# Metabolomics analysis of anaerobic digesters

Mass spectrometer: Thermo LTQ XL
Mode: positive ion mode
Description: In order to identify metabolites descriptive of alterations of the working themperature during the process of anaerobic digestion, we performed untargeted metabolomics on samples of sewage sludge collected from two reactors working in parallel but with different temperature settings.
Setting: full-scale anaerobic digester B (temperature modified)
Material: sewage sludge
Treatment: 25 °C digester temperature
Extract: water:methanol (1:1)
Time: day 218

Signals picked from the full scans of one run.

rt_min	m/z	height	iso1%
3.17	553.209	1.9e4	-
3.17	163.016	1.8e4	-
3.17	308.095	1.1e4	-
3.17	356.352	1.1e4	-
3.17	711.071	1.0e4	-
3.18	139.050	1.3e5	-
3.18	199.180	1.2e4	-
3.18	438.380	8.4e3	-
3.20	268.110	4.3e4	-
3.20	137.043	4.1e4	-
3.20	224.114	1.7e4	-
3.20	121.039	9.3e3	-
3.20	217.155	9.0e3	-
3.22	231.170	8.0e3	-
3.23	175.001	3.7e4	-
3.25	60.044	2.7e5	-
3.25	88.075	2.7e5	-
3.26	283.026	8.7e3	-
3.28	136.065	9.5e3	-
3.29	268.097	2.6e4	-
3.29	137.022	9.0e3	-
3.29	81.044	8.6e3	-
3.29	137.092	8.4e3	-
3.31	88.075	2.9e5	-
3.31	60.044	2.6e5	-
3.31	59.060	1.9e5	-
3.31	136.999	8.8e3	-
3.32	272.100	6.5e4	-
3.34	268.113	1.4e4	-
3.34	538.199	9.3e3	-
3.35	88.075	3.1e5	-
3.35	138.049	1.3e5	-
3.37	69.044	1.6e5	3
3.37	268.099	3.1e4	-
3.38	203.139	1.4e4	-
3.40	268.096	1.9e4	-
3.41	136.059	1.5e4	-
3.43	291.048	3.1e4	-
3.43	137.058	9.8e3	-
3.45	163.017	1.8e4	-
3.45	118.086	8.8e3	-
3.46	273.103	8.0e3	-
3.48	60.044	3.0e5	2
3.48	253.093	1.0e5	8
3.48	328.321	1.3e4	-
3.48	378.322	1.1e4	-
3.48	358.039	8.3e3	-
3.48	327.201	7.9e3	-
3.49	59.060	1.9e5	-
3.49	81.987	1.8e4	-
3.51	356.041	8.8e3	-
3.52	137.043	3.0e4	-
3.52	123.092	9.7e3	-
3.55	225.054	5.8e4	-
3.55	137.058	1.7e4	-
3.55	286.119	1.6e4	-
3.58	114.091	1.3e4	-
3.60	111.066	2.1e4	-
3.60	112.895	9.2e3	-
3.61	69.044	1.8e5	-
3.65	60.044	3.0e5	-
3.66	59.060	2.2e5	-
3.66	287.116	4.6e4	-
3.66	99.055	1.3e4	-
3.66	140.081	1.2e4	-
3.66	105.042	9.9e3	-
3.66	166.974	9.9e3	-
3.66	432.280	7.8e3	-
3.68	88.075	3.3e5	-
3.68	179.972	1.1e4	-
3.69	118.086	8.6e3	-
3.71	127.072	1.4e4	-
3.72	377.145	3.6e4	-
3.72	404.142	1.7e4	-
3.72	397.294	8.2e3	-
3.75	88.075	3.1e5	-
3.75	99.055	1.1e4	-
3.77	126.066	6.7e4	-
3.77	259.107	1.2e4	-
3.77	378.148	1.0e4	-
3.77	421.168	7.8e3	-
3.80	88.075	3.4e5	-
3.80	136.064	8.5e3	-
3.80	269.081	8.2e3	-
3.82	344.228	3.3e4	-
3.83	137.059	8.8e3	-
3.85	81.987	2.5e4	-
3.86	114.091	1.3e4	-
3.86	311.146	1.0e4	-
3.88	64.015	3.1e5	-
3.88	111.066	2.8e4	-
3.89	399.260	8.7e3	-
3.89	268.110	8.2e3	-
3.91	326.047	8.5e3	-
3.91	521.173	8.3e3	-
3.91	590.425	7.9e3	-
3.92	300.289	8.2e3	-
3.92	210.079	7.9e3	-
3.94	391.284	9.7e3	-
3.95	59.060	2.0e5	-
3.97	64.015	3.2e5	-
3.97	60.044	3.1e5	-
3.99	126.066	1.7e5	-
4.02	165.113	9.2e3	-
4.05	126.066	2.2e5	-
4.06	64.015	3.3e5	-
4.06	269.080	1.7e4	-
4.09	99.055	1.1e4	-
4.11	59.060	1.9e5	-
4.11	111.066	3.4e4	-
4.11	537.168	1.9e4	-
4.14	64.015	4.1e5	-
4.14	126.066	2.7e5	-
4.14	267.072	1.1e4	-
4.14	105.042	8.5e3	-
4.16	189.123	1.0e4	-
4.16	113.045	8.8e3	-
4.17	69.044	1.8e5	-
4.17	270.085	9.6e3	-
4.20	60.044	3.2e5	-
4.20	141.032	9.8e3	-
4.20	112.050	8.2e3	-
4.22	88.075	3.7e5	3
4.22	286.119	1.8e4	-
4.22	553.208	7.8e3	-
4.23	126.066	3.0e5	-
4.23	226.180	2.9e4	-
4.23	81.044	9.8e3	-
4.23	269.094	8.7e3	-
4.25	244.190	8.9e4	13
4.26	242.113	1.8e5	9
4.26	99.055	9.3e3	-
4.26	350.326	8.3e3	-
4.28	64.015	4.1e5	-
4.28	60.044	3.6e5	-
4.28	118.086	1.4e4	-
4.28	300.052	1.1e4	-
4.28	121.039	9.6e3	-
4.28	152.959	9.4e3	-
4.28	298.114	9.3e3	-
4.29	187.144	1.2e4	-
4.29	124.087	9.1e3	-
4.29	283.026	7.9e3	-
4.31	139.050	1.6e5	6
4.32	126.066	3.1e5	1
4.32	59.060	2.2e5	-
4.32	554.193	1.3e4	-
4.34	88.075	3.8e5	-
4.34	69.044	1.7e5	-
4.34	159.043	8.3e4	-
4.34	230.175	1.5e4	-
4.34	73.039	8.0e3	-
4.36	60.044	3.1e5	-
4.36	105.042	1.6e4	-
4.37	142.016	5.0e4	-
4.39	139.050	1.7e5	-
4.39	162.946	1.5e4	-
4.42	126.066	3.0e5	-
4.43	164.110	1.7e5	-
4.43	199.038	9.7e3	-
4.46	137.043	2.4e4	-
4.48	69.044	1.7e5	-
4.49	136.061	1.9e5	-
4.51	374.034	9.8e3	-
4.54	286.106	9.6e3	-
4.56	126.066	2.8e5	-
4.56	269.093	9.0e3	-
4.57	171.149	6.2e4	-
4.57	372.036	2.6e4	-
4.57	284.098	1.6e4	-
4.57	308.047	1.0e4	-
4.57	168.933	8.8e3	-
4.59	88.075	3.8e5	-
4.59	59.060	2.6e5	-
4.59	287.116	6.4e4	-
4.59	114.091	1.3e4	-
4.59	123.092	1.0e4	-
4.60	60.044	3.3e5	-
4.62	81.044	9.4e3	-
4.62	468.388	8.6e3	-
4.63	137.048	2.8e4	-
4.63	291.069	2.0e4	-
4.66	195.122	1.0e4	-
4.66	104.992	1.0e4	-
4.68	151.096	1.4e4	-
4.68	113.070	8.3e3	-
4.70	438.378	1.4e4	-
4.70	309.041	9.0e3	-
4.71	88.075	3.7e5	2
4.71	268.098	8.9e3	-
4.71	179.972	7.8e3	-
4.73	159.043	6.9e4	-
4.73	101.071	4.6e4	-
4.73	111.066	1.6e4	-
4.73	163.016	1.4e4	-
4.73	459.350	1.3e4	-
4.73	216.159	8.7e3	-
4.74	88.075	3.5e5	-
4.74	129.065	1.6e4	-
4.76	307.043	1.0e5	-
